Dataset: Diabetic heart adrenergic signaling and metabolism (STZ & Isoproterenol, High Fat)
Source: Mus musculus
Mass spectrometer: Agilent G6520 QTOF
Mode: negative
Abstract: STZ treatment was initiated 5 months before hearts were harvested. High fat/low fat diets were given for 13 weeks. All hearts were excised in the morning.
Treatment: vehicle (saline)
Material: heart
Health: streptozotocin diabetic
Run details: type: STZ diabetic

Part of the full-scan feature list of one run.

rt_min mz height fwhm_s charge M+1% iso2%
5.70 327.014 3.6e3 48 - - -
5.70 751.432 2.2e3 51 - - -
5.70 718.214 1.7e3 24 - - -
5.70 558.117 1.3e3 20 - - -
5.70 212.058 1.1e3 11 - - -
5.70 131.058 1.1e3 11 - - -
5.72 761.550 2.9e3 76 - - -
5.72 207.001 9.1e2 14 - - -
5.72 455.104 8.3e2 43 - - -
5.73 719.440 2.6e3 63 - - -
5.73 340.990 1.5e3 47 - - -
5.75 804.521 3.7e3 77 1 54 -
5.75 777.521 1.6e3 8 - - -
5.75 696.232 1.4e3 26 - - -
5.75 738.510 1.1e3 32 - - -
5.77 486.117 4.7e3 32 - - -
5.77 836.513 4.6e3 63 1 58 -
5.77 919.593 1.5e3 60 1 58 -
5.77 299.076 1.4e3 5 - - -
5.77 893.545 1.2e3 21 - - -
5.77 117.065 1.0e3 11 - - -
5.77 301.206 9.6e2 13 - - -
5.78 239.064 2.8e3 60 - - -
5.78 763.547 1.3e3 25 - - -
5.78 752.431 1.3e3 55 - - -
5.78 760.463 1.3e3 73 - - -
5.80 180.049 1.7e3 43 - - -
5.80 857.333 1.5e3 25 1 38 -
5.80 271.089 1.4e3 78 - - -
5.80 213.135 1.2e3 8 - - -
5.80 403.340 1.0e3 15 - - -
5.81 748.479 1.3e3 48 - - -
5.81 615.071 9.7e2 27 - - -
5.81 900.488 8.7e2 29 - - -
5.83 750.494 1.4e3 31 - - -
5.83 188.126 1.4e3 27 - - -
5.83 241.200 1.1e3 20 - - -
5.83 649.217 8.5e2 15 - - -
5.86 892.551 2.7e3 58 - - -
5.86 488.115 1.9e3 33 - - -
